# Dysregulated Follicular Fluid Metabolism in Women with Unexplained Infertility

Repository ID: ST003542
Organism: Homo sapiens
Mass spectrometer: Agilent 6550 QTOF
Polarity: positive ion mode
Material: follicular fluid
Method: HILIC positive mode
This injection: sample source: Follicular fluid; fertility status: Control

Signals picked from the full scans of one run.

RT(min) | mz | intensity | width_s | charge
2.68 | 816.380 | 1.2e3 | 71 | -
2.68 | 439.218 | 1.2e3 | 23 | -
2.68 | 732.541 | 1.2e3 | 68 | -
2.68 | 517.293 | 1.1e3 | 36 | -
2.68 | 682.491 | 1.1e3 | 44 | -
2.68 | 417.210 | 1.1e3 | 14 | -
2.68 | 231.139 | 1.1e3 | 53 | -
2.68 | 380.215 | 1.0e3 | 25 | -
2.68 | 788.497 | 9.4e2 | 27 | -
2.68 | 568.451 | 9.2e2 | 18 | -
2.68 | 154.122 | 8.9e2 | 27 | -
2.73 | 112.894 | 2.0e3 | 154 | -
2.73 | 425.204 | 1.8e3 | 30 | -
2.73 | 356.168 | 1.7e3 | 14 | -
2.73 | 144.980 | 1.7e3 | 182 | -
2.73 | 802.403 | 1.6e3 | 154 | -
2.73 | 366.200 | 1.6e3 | 49 | -
2.73 | 192.120 | 1.5e3 | 37 | -
2.73 | 758.561 | 1.2e3 | 17 | -
2.73 | 323.195 | 1.2e3 | 62 | -
2.73 | 194.115 | 1.2e3 | 54 | -
2.73 | 610.612 | 1.1e3 | 25 | -
2.73 | 257.100 | 1.1e3 | 15 | -
2.73 | 272.255 | 1.1e3 | 47 | -
2.73 | 229.140 | 1.1e3 | 32 | -
2.73 | 492.644 | 9.9e2 | 24 | -
2.73 | 793.454 | 9.7e2 | 34 | -
2.73 | 340.191 | 9.2e2 | 32 | -
2.78 | 132.100 | 3.0e3 | 34 | -
2.78 | 295.129 | 1.7e3 | 102 | -
2.78 | 264.104 | 1.7e3 | 64 | -
2.78 | 814.383 | 1.6e3 | 98 | -
2.78 | 666.645 | 1.3e3 | 20 | -
2.78 | 410.930 | 1.3e3 | 92 | -
2.78 | 335.178 | 1.3e3 | 23 | -
2.78 | 309.179 | 1.2e3 | 27 | -
2.78 | 812.386 | 1.2e3 | 76 | -
2.78 | 337.230 | 1.2e3 | 23 | -
2.78 | 766.530 | 9.3e2 | 40 | -
2.83 | 412.280 | 2.9e3 | 33 | -
2.83 | 796.412 | 2.7e3 | 175 | -
2.83 | 172.093 | 2.3e3 | 21 | -
2.83 | 243.081 | 2.1e3 | 31 | -
2.83 | 262.161 | 1.6e3 | 44 | -
2.83 | 374.731 | 1.1e3 | 48 | -
2.83 | 339.153 | 1.1e3 | 36 | -
2.83 | 760.575 | 9.9e2 | 21 | -
2.87 | 158.116 | 6.2e3 | 34 | -
2.87 | 142.121 | 3.5e3 | 125 | -
2.87 | 151.059 | 3.0e3 | 25 | -
2.87 | 115.122 | 2.5e3 | 96 | -
2.87 | 688.513 | 1.4e3 | 173 | -
2.87 | 367.183 | 1.2e3 | 41 | -
2.92 | 160.052 | 5.1e3 | 37 | -
2.92 | 162.074 | 2.8e3 | 29 | -
2.92 | 216.157 | 2.4e3 | 65 | -
2.92 | 363.306 | 1.0e3 | 24 | -
2.98 | 678.619 | 3.7e3 | 41 | 1
2.98 | 699.399 | 2.3e3 | 39 | -
2.98 | 314.244 | 1.8e3 | 109 | -
2.98 | 151.093 | 1.5e3 | 112 | -
2.98 | 391.280 | 1.3e3 | 87 | -
2.98 | 557.438 | 1.1e3 | 23 | -
3.05 | 528.265 | 6.7e3 | 38 | 1
3.05 | 650.588 | 3.5e3 | 41 | 1
3.05 | 672.518 | 1.3e3 | 133 | -
3.05 | 245.131 | 1.1e3 | 32 | -
3.05 | 294.244 | 1.0e3 | 37 | -
3.05 | 256.297 | 9.7e2 | 25 | -
3.05 | 303.305 | 9.3e2 | 30 | -
3.08 | 736.535 | 1.4e3 | 58 | 1
3.08 | 380.333 | 1.2e3 | 98 | -
3.08 | 541.444 | 9.7e2 | 41 | -
3.08 | 481.261 | 8.9e2 | 16 | -
3.14 | 348.116 | 6.5e3 | 41 | 1
3.14 | 231.086 | 1.6e3 | 75 | -
3.14 | 776.565 | 1.1e3 | 20 | -
3.14 | 190.093 | 9.8e2 | 24 | -
3.21 | 776.505 | 8.1e3 | 38 | 1
3.21 | 274.878 | 2.7e3 | 44 | -
3.21 | 194.004 | 1.5e3 | 21 | -
3.26 | 722.332 | 2.0e3 | 46 | 1
3.26 | 326.375 | 1.7e3 | 180 | -
3.26 | 392.791 | 1.3e3 | 31 | -
3.26 | 385.176 | 1.2e3 | 34 | -
3.26 | 353.056 | 1.1e3 | 31 | -
3.26 | 868.544 | 1.0e3 | 31 | -
3.26 | 362.131 | 1.0e3 | 24 | -
3.26 | 134.094 | 1.0e3 | 45 | -
3.33 | 434.776 | 3.1e3 | 33 | 2
3.33 | 434.237 | 1.5e3 | 21 | -
3.33 | 470.808 | 1.5e3 | 30 | -
3.33 | 227.177 | 1.4e3 | 33 | -
3.33 | 611.359 | 1.4e3 | 44 | -
3.33 | 740.758 | 1.3e3 | 19 | -
3.33 | 305.299 | 1.3e3 | 137 | -
3.33 | 468.810 | 1.2e3 | 37 | -
3.33 | 240.179 | 1.2e3 | 21 | -
3.33 | 271.218 | 1.2e3 | 24 | -
3.33 | 334.833 | 1.1e3 | 30 | -
3.33 | 211.189 | 1.1e3 | 30 | -
3.33 | 610.618 | 9.5e2 | 19 | -
3.39 | 266.170 | 4.5e3 | 21 | -
3.39 | 188.091 | 3.8e3 | 111 | -
3.39 | 226.177 | 3.3e3 | 21 | -
3.39 | 354.891 | 3.1e3 | 37 | -
3.39 | 446.883 | 2.6e3 | 28 | -
3.39 | 361.231 | 2.5e3 | 20 | -
3.39 | 624.842 | 2.4e3 | 28 | -
3.39 | 166.095 | 2.3e3 | 133 | -
3.39 | 593.592 | 2.1e3 | 129 | -
3.39 | 546.826 | 2.0e3 | 30 | -
3.39 | 368.868 | 2.0e3 | 38 | -
3.39 | 595.365 | 1.9e3 | 34 | -
3.39 | 680.486 | 1.8e3 | 154 | -
3.39 | 174.936 | 1.7e3 | 30 | -
3.39 | 232.073 | 1.7e3 | 115 | -
3.39 | 276.875 | 1.7e3 | 41 | -
3.39 | 228.179 | 1.5e3 | 33 | -
3.39 | 606.781 | 1.5e3 | 30 | -
3.39 | 664.739 | 1.4e3 | 28 | -
3.39 | 604.783 | 1.4e3 | 30 | -
3.39 | 647.452 | 1.4e3 | 44 | -
3.39 | 363.200 | 1.3e3 | 15 | -
3.39 | 134.116 | 1.2e3 | 46 | -
3.39 | 370.412 | 1.2e3 | 31 | -
3.39 | 341.220 | 1.2e3 | 17 | -
3.39 | 662.742 | 1.2e3 | 28 | -
3.39 | 448.253 | 1.1e3 | 20 | -
3.39 | 281.138 | 1.1e3 | 37 | -
3.39 | 242.195 | 1.1e3 | 37 | -
3.39 | 144.156 | 9.8e2 | 40 | -
3.39 | 508.707 | 8.0e2 | 31 | -
3.45 | 127.072 | 5.6e3 | 34 | -
3.45 | 189.072 | 2.1e3 | 25 | -
3.45 | 172.114 | 1.8e3 | 24 | -
3.45 | 778.544 | 1.8e3 | 98 | -
3.45 | 362.233 | 1.4e3 | 45 | -
3.45 | 332.836 | 1.3e3 | 34 | -
3.45 | 200.093 | 1.3e3 | 90 | -
3.45 | 586.724 | 1.2e3 | 33 | -
3.45 | 327.198 | 1.2e3 | 100 | -
3.45 | 193.131 | 1.1e3 | 60 | -
3.45 | 285.208 | 1.1e3 | 46 | -
3.45 | 537.160 | 1.1e3 | 58 | -
3.45 | 469.388 | 9.7e2 | 57 | -
3.45 | 681.478 | 9.6e2 | 30 | -
3.54 | 230.137 | 3.5e3 | 130 | -
3.54 | 120.100 | 2.5e3 | 44 | -
3.54 | 237.100 | 2.0e3 | 120 | -
3.54 | 141.137 | 1.3e3 | 57 | -
3.54 | 203.150 | 1.2e3 | 28 | -
3.54 | 429.117 | 1.1e3 | 31 | -
3.54 | 362.922 | 1.1e3 | 37 | -
3.54 | 749.510 | 1.1e3 | 48 | -
3.54 | 122.070 | 1.0e3 | 34 | -
3.54 | 390.795 | 1.0e3 | 31 | -
3.54 | 256.173 | 9.5e2 | 34 | -
3.60 | 247.164 | 6.3e3 | 152 | -
3.60 | 357.144 | 3.6e3 | 33 | -
3.60 | 409.180 | 1.4e3 | 71 | -
3.60 | 272.148 | 1.3e3 | 90 | -
3.60 | 380.190 | 1.2e3 | 32 | -
3.60 | 492.645 | 1.0e3 | 16 | -
3.67 | 784.432 | 2.7e3 | 175 | -
3.67 | 256.818 | 2.5e3 | 180 | -
3.67 | 230.113 | 2.3e3 | 37 | -
3.67 | 239.030 | 1.6e3 | 45 | -
3.67 | 215.122 | 1.2e3 | 58 | -
3.73 | 780.438 | 3.0e3 | 189 | -
3.73 | 800.406 | 2.6e3 | 175 | -
3.73 | 312.779 | 2.1e3 | 167 | -
3.73 | 343.128 | 1.6e3 | 48 | -
3.73 | 213.110 | 1.5e3 | 112 | -
3.73 | 765.535 | 1.5e3 | 102 | -
3.73 | 309.095 | 1.4e3 | 158 | -
3.73 | 349.185 | 1.4e3 | 83 | -
3.73 | 257.092 | 1.4e3 | 29 | -
3.73 | 528.843 | 1.3e3 | 24 | -
3.73 | 812.386 | 1.1e3 | 25 | -
3.73 | 229.162 | 1.0e3 | 44 | -
3.73 | 341.224 | 9.4e2 | 25 | -
3.81 | 782.435 | 3.8e3 | 189 | -
3.81 | 126.062 | 1.9e3 | 42 | -
3.81 | 778.441 | 1.8e3 | 171 | -
3.81 | 526.847 | 1.8e3 | 160 | -
3.81 | 490.647 | 1.7e3 | 162 | -
3.81 | 606.563 | 1.7e3 | 171 | -
3.81 | 372.734 | 1.4e3 | 163 | -
3.81 | 779.550 | 1.3e3 | 90 | -
3.81 | 642.762 | 1.3e3 | 154 | -
3.81 | 666.520 | 1.2e3 | 21 | -
3.81 | 229.139 | 1.2e3 | 53 | -
3.81 | 311.253 | 1.2e3 | 88 | -
3.88 | 128.069 | 7.9e3 | 38 | -
3.88 | 798.409 | 3.2e3 | 175 | -
3.88 | 291.024 | 3.1e3 | 34 | -
3.88 | 293.016 | 2.4e3 | 171 | -
3.88 | 254.821 | 2.0e3 | 171 | -
3.88 | 446.666 | 1.6e3 | 60 | -
